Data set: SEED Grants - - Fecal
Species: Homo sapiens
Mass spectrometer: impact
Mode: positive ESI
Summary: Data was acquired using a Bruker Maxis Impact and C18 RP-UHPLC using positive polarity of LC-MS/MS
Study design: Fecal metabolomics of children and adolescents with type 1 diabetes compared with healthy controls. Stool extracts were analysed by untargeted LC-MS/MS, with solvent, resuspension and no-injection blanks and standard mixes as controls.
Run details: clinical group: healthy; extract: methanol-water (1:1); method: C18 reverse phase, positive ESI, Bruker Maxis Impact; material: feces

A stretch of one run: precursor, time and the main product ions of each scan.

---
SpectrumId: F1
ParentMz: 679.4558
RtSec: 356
mz: [249.1437, 335.2191, 337.1028, 338.1069, 363.1178, 363.2098, 363.2473, 364.1187, 365.1339, 365.1931, 365.2278, 366.1354, 366.1945, 366.2298, 367.2070, 368.2094, 369.1961, 385.1877, 619.2208, 620.2255, 676.4216, 677.4427, 679.4560]
height: [1, 1, 16, 4, 6, 2, 1, 1, 5, 3, 7, 1, 1, 1, 9, 2, 1, 1, 2, 1, 1, 8, 100]

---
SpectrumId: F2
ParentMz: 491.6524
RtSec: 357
mz: [105.0328, 149.0588, 150.0621, 179.0007, 197.0110, 215.0214, 267.0525, 285.0629, 334.0946, 335.0972, 371.0782, 389.0881, 475.1035, 476.1070]
height: [42, 66, 7, 6, 8, 7, 8, 7, 100, 12, 16, 7, 39, 11]

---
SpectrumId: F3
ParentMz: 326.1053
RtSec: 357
mz: [95.0483, 105.0330, 106.0364, 149.0588, 150.0622, 181.0340, 199.0434, 207.0493, 225.0589, 303.0700]
height: [4, 77, 6, 100, 10, 7, 12, 4, 8, 5]

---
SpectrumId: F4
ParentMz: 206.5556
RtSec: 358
mz: [77.0366, 95.0480, 105.0332, 106.0384, 117.0018, 160.9913, 179.0008, 180.0030, 197.0114, 198.0137, 199.0084]
height: [10, 9, 100, 8, 15, 40, 69, 6, 92, 6, 5]

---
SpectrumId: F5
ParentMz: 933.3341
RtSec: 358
mz: [469.0440, 619.2209, 620.2239, 621.2227, 637.2308]
height: [7, 100, 35, 11, 7]

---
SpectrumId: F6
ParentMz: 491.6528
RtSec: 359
mz: [105.0328, 149.0587, 150.0621, 179.0004, 197.0109, 215.0214, 267.0525, 285.0626, 334.0945, 335.0971, 371.0779, 389.0881, 475.1032, 476.1068]
height: [42, 65, 6, 6, 8, 7, 8, 7, 100, 12, 16, 8, 40, 11]

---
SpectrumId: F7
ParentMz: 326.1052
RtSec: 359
mz: [105.0327, 106.0362, 149.0586, 150.0622, 181.0339, 199.0437, 225.0593]
height: [82, 6, 100, 10, 6, 10, 8]

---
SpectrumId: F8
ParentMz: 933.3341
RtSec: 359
mz: [469.0442, 619.2204, 620.2237, 621.2217, 637.2299]
height: [7, 100, 35, 10, 7]

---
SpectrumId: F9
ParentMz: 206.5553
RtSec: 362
mz: [77.0392, 95.0481, 105.0325, 116.9995, 147.9814, 160.9902, 165.9925, 178.9996, 180.0039, 197.0104, 198.0124]
height: [17, 18, 100, 14, 6, 48, 5, 73, 5, 92, 9]

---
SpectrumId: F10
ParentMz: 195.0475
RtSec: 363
mz: [77.0384, 95.0489, 105.0336, 106.0416, 107.0478, 117.0002, 135.0436, 160.9899, 178.9996]
height: [17, 32, 100, 7, 5, 23, 11, 32, 59]

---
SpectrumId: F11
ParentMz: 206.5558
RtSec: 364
mz: [56.9661, 77.0379, 84.9591, 95.0482, 95.0857, 105.0337, 106.0354, 117.0001, 153.0177, 155.0352, 160.9893, 163.0265, 165.9941, 171.0329, 178.9999, 180.0023, 185.0503, 197.0107, 198.0148, 199.0621]
height: [5, 20, 7, 16, 6, 99, 5, 14, 4, 5, 34, 4, 8, 5, 59, 5, 4, 100, 8, 5]

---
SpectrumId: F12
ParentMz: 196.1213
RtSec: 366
mz: [77.0380, 93.0720, 95.0473, 95.0831, 97.9671, 105.0336, 106.0360, 107.0487, 115.0071, 117.0009, 128.9882, 133.0141, 135.0432, 147.0827, 155.0364, 157.0161, 159.0256, 160.9889, 166.9936, 171.0307, 174.9797, 178.9997, 180.0037, 185.0493, 187.1176, 189.0429]
height: [12, 6, 16, 6, 5, 100, 11, 15, 8, 15, 6, 6, 25, 8, 10, 5, 6, 43, 5, 6, 14, 81, 6, 9, 7, 7]

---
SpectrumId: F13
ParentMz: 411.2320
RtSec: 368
mz: [95.0844, 105.0320, 109.0648, 109.1010, 119.0848, 125.0948, 133.0643, 133.0986, 147.1142, 149.0581, 159.1133, 163.0745, 179.0008, 197.0095, 215.0222, 245.0683, 247.0846, 259.0851, 261.1021, 263.0739, 267.0491, 285.0609, 351.1848, 369.1931, 371.2074, 387.0745, 409.2574, 411.2318]
height: [3, 8, 3, 4, 3, 3, 3, 3, 4, 8, 3, 3, 7, 4, 9, 4, 4, 3, 4, 6, 3, 8, 3, 3, 3, 3, 5, 100]

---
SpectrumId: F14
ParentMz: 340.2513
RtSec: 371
mz: [95.0832, 105.0318, 107.0836, 121.0277, 121.1002, 135.1156, 149.0588, 160.9893, 178.9990, 197.0103, 215.0205, 227.0571, 229.0708, 243.0909, 245.0679, 247.0823, 249.0430, 261.0991, 263.0775, 267.0525, 278.2433, 282.0791, 285.0627, 296.2542, 337.2021, 338.1054, 338.2360, 340.2524]
height: [20, 65, 12, 63, 17, 15, 41, 35, 56, 85, 97, 12, 12, 13, 28, 30, 13, 12, 14, 39, 15, 15, 37, 17, 35, 100, 40, 65]

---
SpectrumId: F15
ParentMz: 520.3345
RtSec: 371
mz: [105.0325, 149.0586, 150.0620, 184.0719, 185.0760]
height: [5, 44, 5, 100, 6]

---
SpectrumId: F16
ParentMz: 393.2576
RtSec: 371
mz: [95.0594, 105.0338, 110.0703, 125.0936, 149.0578, 156.0757, 211.0624, 225.0803, 227.0585, 229.0747, 231.0854, 243.0879, 245.0699, 247.0835, 259.0860, 261.1007, 263.0780, 277.1027, 333.1677, 337.1994, 355.2123, 369.1932, 371.2088, 373.2237, 374.2230, 391.1915, 391.2404, 393.2581]
height: [6, 8, 30, 6, 5, 24, 5, 5, 12, 17, 5, 11, 7, 31, 5, 16, 14, 8, 6, 14, 51, 5, 5, 77, 6, 6, 27, 100]

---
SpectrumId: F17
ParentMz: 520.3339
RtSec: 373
mz: [124.9991, 149.0582, 184.0719, 185.0743, 337.2725, 517.3101, 520.3333]
height: [5, 10, 100, 6, 4, 5, 6]

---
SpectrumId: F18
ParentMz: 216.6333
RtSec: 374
mz: [95.0842, 105.0334, 109.0991, 115.0057, 115.0414, 133.0514, 139.0069, 141.0201, 146.9967, 155.0358, 157.0153, 160.9898, 167.0347, 171.0293, 175.0258, 177.1003, 178.9991, 185.0475, 186.1098, 189.0422, 195.0696, 195.1059, 197.0106, 199.0612, 211.0610, 213.0770, 213.1139, 215.0199]
height: [32, 83, 13, 11, 15, 16, 12, 13, 11, 12, 20, 29, 14, 13, 13, 16, 80, 14, 13, 21, 11, 14, 82, 11, 12, 16, 18, 100]

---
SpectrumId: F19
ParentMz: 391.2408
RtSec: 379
mz: [163.0737, 224.1969, 229.0731, 243.0906, 243.1609, 247.0820, 249.0564, 259.1566, 261.1713, 269.1775, 279.1823, 287.1866, 288.1888, 305.1971, 311.1862, 329.1961, 343.1786, 347.2045, 349.1330, 353.1974, 367.1448, 369.1381, 369.1880, 371.2068, 385.1537, 387.1465, 389.2311, 391.2415]
height: [4, 4, 5, 4, 8, 3, 3, 4, 17, 5, 7, 30, 7, 10, 10, 6, 6, 4, 5, 4, 9, 8, 3, 5, 3, 8, 5, 100]

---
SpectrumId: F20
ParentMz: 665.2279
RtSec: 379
mz: [337.1011, 338.1041, 351.1166, 352.1206]
height: [67, 14, 100, 22]

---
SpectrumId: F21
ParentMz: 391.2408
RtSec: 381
mz: [149.0576, 151.1122, 163.0735, 224.1973, 225.1502, 229.0730, 241.1448, 243.1611, 259.1552, 261.1702, 269.1776, 278.0110, 279.1827, 287.1860, 288.1900, 305.1945, 311.1853, 329.1967, 343.1766, 349.1282, 349.1634, 351.1270, 367.1395, 369.1367, 385.1554, 387.1471, 389.2221, 391.2411]
height: [2, 1, 2, 2, 2, 1, 1, 8, 2, 11, 4, 2, 3, 14, 3, 6, 3, 4, 1, 2, 1, 2, 4, 3, 4, 8, 3, 100]

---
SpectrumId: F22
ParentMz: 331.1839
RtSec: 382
mz: [105.0315, 119.0479, 120.0521, 149.0579, 150.0611, 163.0739, 164.0791, 311.1873, 331.1864]
height: [26, 44, 4, 100, 9, 46, 5, 5, 8]

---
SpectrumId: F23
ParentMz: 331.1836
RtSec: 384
mz: [105.0318, 119.0494, 149.0581, 150.0612, 163.0731, 311.1827, 329.1964, 331.1827]
height: [33, 14, 100, 9, 20, 5, 6, 34]

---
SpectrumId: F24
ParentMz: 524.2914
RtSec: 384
mz: [95.0825, 121.1003, 149.1326, 339.2849, 340.2882, 352.2771]
height: [5, 4, 4, 100, 26, 6]

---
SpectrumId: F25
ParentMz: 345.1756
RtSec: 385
mz: [95.0857, 105.0322, 154.9394, 158.9794, 163.0719, 213.0378, 215.0437, 233.0513, 247.0860, 255.2298, 256.2284, 261.1715, 267.0504, 282.2730, 283.2794, 289.1135, 290.1144, 343.2204, 345.1772]
height: [4, 7, 2, 2, 3, 2, 9, 15, 2, 17, 2, 5, 2, 6, 3, 45, 4, 3, 100]

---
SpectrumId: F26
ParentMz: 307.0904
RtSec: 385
mz: [91.0529, 92.0551, 105.0325, 107.0828, 109.0256, 123.0419, 149.0565, 151.1126, 163.0737, 165.0885, 179.1042, 193.1192, 194.1234, 245.1853, 288.1924, 305.3010]
height: [5, 4, 31, 4, 5, 7, 6, 4, 14, 100, 20, 37, 5, 5, 9, 5]

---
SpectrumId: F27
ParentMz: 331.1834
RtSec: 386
mz: [105.0319, 149.0579, 150.0596, 227.0642, 311.1873, 329.1938, 331.1824]
height: [38, 100, 8, 4, 6, 5, 23]

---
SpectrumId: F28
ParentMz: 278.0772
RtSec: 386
mz: [77.0369, 95.0487, 100.9895, 105.0322, 105.0696, 106.0380, 113.0590, 118.9997, 136.9292, 137.0095, 145.0153, 149.0194, 149.0571, 150.0613, 154.9400, 160.9898, 163.0257, 172.9498, 178.9992, 181.0357, 197.0089, 198.0135, 215.0192, 216.0231, 234.9467, 259.0437, 267.0515]
height: [7, 6, 6, 100, 4, 4, 11, 10, 7, 5, 17, 5, 27, 4, 6, 30, 40, 5, 32, 16, 59, 5, 53, 5, 5, 5, 8]

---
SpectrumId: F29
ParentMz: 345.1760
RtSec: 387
mz: [95.0843, 98.9745, 105.0321, 109.0981, 131.0020, 135.1138, 136.9245, 150.0668, 163.0730, 215.0421, 228.9771, 230.9302, 233.0507, 245.0674, 255.2295, 266.9532, 282.2755, 289.1148, 290.1199, 341.0991, 345.1764]
height: [3, 3, 15, 4, 2, 2, 2, 2, 6, 9, 2, 2, 13, 3, 4, 2, 5, 48, 5, 2, 100]

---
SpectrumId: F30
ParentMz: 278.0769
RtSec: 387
mz: [77.0379, 93.0726, 95.0476, 100.9891, 105.0330, 106.0357, 113.0586, 118.9993, 137.0109, 142.9989, 145.0161, 149.0572, 154.9404, 160.9883, 163.0255, 167.0835, 172.9495, 178.0760, 178.9992, 181.0360, 195.0786, 197.0087, 215.0191, 233.0309, 234.9499, 259.0465, 267.0465, 273.1308]
height: [8, 7, 7, 12, 100, 7, 9, 10, 6, 7, 35, 33, 9, 24, 43, 13, 9, 9, 54, 13, 7, 72, 90, 8, 11, 7, 9, 7]

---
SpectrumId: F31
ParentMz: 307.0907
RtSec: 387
mz: [91.0524, 105.0320, 106.0369, 107.0826, 123.0409, 125.0948, 149.0574, 151.1103, 163.0725, 165.0890, 166.0922, 179.1056, 192.1356, 193.1194, 212.2360, 213.2366, 245.1858, 260.1971, 288.1929, 305.2993]
height: [18, 26, 5, 4, 5, 4, 7, 7, 23, 100, 6, 23, 5, 9, 6, 9, 5, 5, 12, 6]

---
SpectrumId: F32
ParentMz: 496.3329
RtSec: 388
mz: [104.1056, 124.9987, 184.0709, 185.0738, 313.2698, 496.3326]
height: [28, 7, 100, 4, 5, 16]

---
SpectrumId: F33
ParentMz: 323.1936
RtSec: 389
mz: [98.9831, 109.0039, 110.9829, 136.9983, 138.9777, 155.0090, 156.9866, 167.0828, 195.0773, 211.0738]
height: [10, 10, 5, 100, 11, 8, 21, 4, 5, 6]

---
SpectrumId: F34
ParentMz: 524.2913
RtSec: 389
mz: [97.0991, 135.1145, 155.0086, 173.0191, 184.0706, 339.2851, 340.2882, 352.2821, 521.3076]
height: [4, 5, 7, 4, 34, 100, 21, 9, 6]

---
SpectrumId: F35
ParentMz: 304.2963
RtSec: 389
mz: [81.0687, 91.0534, 92.0562, 93.0675, 95.0854, 105.0309, 121.0997, 136.9275, 154.9388, 172.9488, 190.9624, 198.0863, 210.9688, 211.2025, 212.2343, 213.2371, 230.1160, 236.1454, 244.2020, 247.0803, 254.1514, 255.1529, 260.1967, 286.1796, 288.1968, 304.2960]
height: [6, 100, 5, 5, 5, 11, 7, 7, 13, 8, 7, 29, 5, 5, 86, 9, 32, 4, 7, 4, 39, 8, 4, 8, 11, 85]

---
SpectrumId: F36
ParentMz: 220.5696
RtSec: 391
mz: [56.9660, 77.0362, 95.0467, 105.0329, 116.9969, 139.0031, 150.9831, 160.9884, 178.9979, 197.0094, 198.0121, 201.0018, 215.0198, 219.0139]
height: [5, 9, 12, 82, 10, 4, 7, 33, 69, 76, 8, 4, 100, 5]

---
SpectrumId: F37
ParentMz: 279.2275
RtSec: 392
mz: [67.0544, 79.0530, 81.0698, 82.0739, 93.0695, 95.0840, 105.0319, 107.0835, 109.0978, 116.9989, 121.0981, 124.9982, 131.0849, 135.0810, 136.9273, 149.0227, 149.1289, 154.9385, 160.9888, 178.9992, 180.9534, 181.0315, 184.0704, 197.0080, 198.0132, 215.0197, 216.0218, 228.9751]
height: [11, 8, 34, 6, 11, 36, 15, 15, 9, 10, 9, 12, 7, 8, 11, 11, 6, 15, 35, 49, 6, 6, 17, 100, 9, 87, 9, 7]

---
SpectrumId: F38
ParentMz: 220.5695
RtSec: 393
mz: [77.0373, 95.0482, 105.0325, 106.0350, 116.9995, 160.9892, 178.9987, 180.0058, 197.0092, 198.0134, 215.0190, 216.0235, 217.0707]
height: [12, 9, 93, 6, 8, 37, 57, 4, 80, 5, 100, 6, 4]

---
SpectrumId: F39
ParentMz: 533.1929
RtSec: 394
mz: [105.0320, 106.0352, 163.0730, 164.0769, 197.0094, 215.0192, 359.0759, 362.1225, 363.1259, 399.1074, 503.1301, 504.1332, 505.1342, 521.1368, 531.3500]
height: [82, 7, 70, 8, 7, 7, 5, 77, 7, 9, 100, 31, 5, 8, 17]

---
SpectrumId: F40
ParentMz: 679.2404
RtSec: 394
mz: [335.1853, 337.0996, 338.1036, 365.1306, 366.1343]
height: [4, 100, 20, 64, 16]

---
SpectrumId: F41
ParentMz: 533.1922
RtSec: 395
mz: [105.0318, 106.0352, 163.0728, 164.0760, 178.9984, 197.0096, 215.0187, 359.0743, 362.1221, 363.1258, 399.1069, 503.1302, 504.1339, 505.1352, 521.1400, 531.3505]
height: [85, 8, 73, 8, 6, 7, 7, 5, 89, 10, 10, 100, 29, 6, 9, 10]

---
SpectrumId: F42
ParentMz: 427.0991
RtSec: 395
mz: [105.0317, 106.0352, 160.9889, 163.0732, 164.0764, 178.9990, 197.0091, 198.0130, 215.0197, 237.0402, 323.0753, 341.0666, 399.1049, 417.1113, 419.1714, 425.2110, 427.1003]
height: [100, 10, 17, 58, 6, 38, 52, 9, 63, 6, 4, 5, 24, 6, 6, 7, 71]

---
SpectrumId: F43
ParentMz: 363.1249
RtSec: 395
mz: [105.0319, 106.0351, 160.9884, 163.0729, 164.0763, 178.9988, 197.0090, 215.0193]
height: [100, 10, 6, 35, 9, 12, 17, 20]

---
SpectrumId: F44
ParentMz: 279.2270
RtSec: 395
mz: [79.0526, 81.0694, 86.0969, 93.0687, 95.0843, 105.0322, 105.0696, 109.1000, 117.0015, 121.0995, 135.1135, 136.9282, 149.0213, 149.1295, 154.9390, 160.9883, 161.1278, 172.9522, 178.9991, 179.1527, 180.0005, 190.9584, 197.0094, 198.0113, 215.0204, 216.0214, 217.0226, 233.0307]
height: [6, 17, 6, 7, 27, 15, 8, 9, 5, 5, 7, 7, 17, 7, 9, 42, 6, 11, 55, 5, 8, 6, 100, 8, 92, 7, 5, 5]

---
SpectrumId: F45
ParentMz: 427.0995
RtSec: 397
mz: [95.0847, 105.0318, 106.0350, 119.0836, 135.1131, 145.0151, 160.9891, 163.0728, 164.0775, 178.9989, 197.0090, 215.0196, 255.0492, 295.0760, 322.3047, 337.1993, 355.2117, 365.1393, 383.1584, 399.1050, 401.1613, 402.1642, 417.1210, 419.1721, 420.1719, 425.2086, 425.3395, 427.0981]
height: [6, 100, 8, 7, 6, 6, 11, 50, 7, 36, 48, 50, 11, 11, 11, 20, 14, 7, 6, 13, 10, 6, 6, 31, 9, 19, 6, 52]

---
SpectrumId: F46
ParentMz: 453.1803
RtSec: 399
mz: [89.0584, 105.0309, 111.0423, 136.9193, 145.1203, 154.9307, 155.0673, 156.0709, 157.0840, 163.1298, 172.9397, 173.0788, 190.9513, 217.1014, 261.1259, 295.0674, 313.1568, 317.1914, 331.1448, 333.1348, 351.1458, 369.1554, 371.1580, 387.1653, 397.2855, 419.1669, 451.2951, 453.1806]
height: [7, 2, 3, 7, 7, 8, 25, 2, 5, 5, 10, 4, 5, 6, 2, 3, 3, 6, 2, 2, 6, 15, 3, 4, 3, 2, 2, 100]

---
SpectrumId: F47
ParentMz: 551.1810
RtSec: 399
mz: [105.0314, 149.0572, 150.0610, 193.0830]
height: [11, 100, 9, 8]

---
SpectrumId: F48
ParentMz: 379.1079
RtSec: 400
mz: [105.0314, 106.0348, 163.0725, 164.0767, 319.1888, 337.1988]
height: [81, 6, 100, 10, 6, 19]

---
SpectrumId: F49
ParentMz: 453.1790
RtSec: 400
mz: [89.0579, 101.0940, 105.0325, 111.0426, 136.9189, 145.1194, 149.0589, 154.9284, 155.0674, 156.0702, 157.0829, 163.0716, 163.1306, 172.9391, 173.0772, 190.9488, 215.0155, 217.1019, 255.1572, 295.0678, 313.1588, 317.1927, 331.1446, 351.1467, 369.1553, 387.1612, 451.2836, 453.1800]
height: [4, 2, 3, 3, 3, 4, 1, 4, 19, 1, 4, 2, 8, 4, 3, 3, 1, 3, 2, 2, 3, 3, 7, 2, 7, 2, 1, 100]

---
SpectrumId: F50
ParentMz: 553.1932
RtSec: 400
mz: [105.0316, 149.0569, 150.0600, 193.0825, 553.1935]
height: [12, 100, 9, 7, 22]

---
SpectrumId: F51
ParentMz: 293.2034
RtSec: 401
mz: [95.0460, 100.9875, 105.0316, 118.9989, 145.0141, 149.0561, 151.1079, 160.9875, 163.0241, 178.9981, 179.1405, 181.0350, 197.0084, 215.0190, 267.0178, 287.1439]
height: [5, 5, 51, 7, 12, 20, 4, 26, 14, 66, 8, 9, 85, 100, 7, 5]
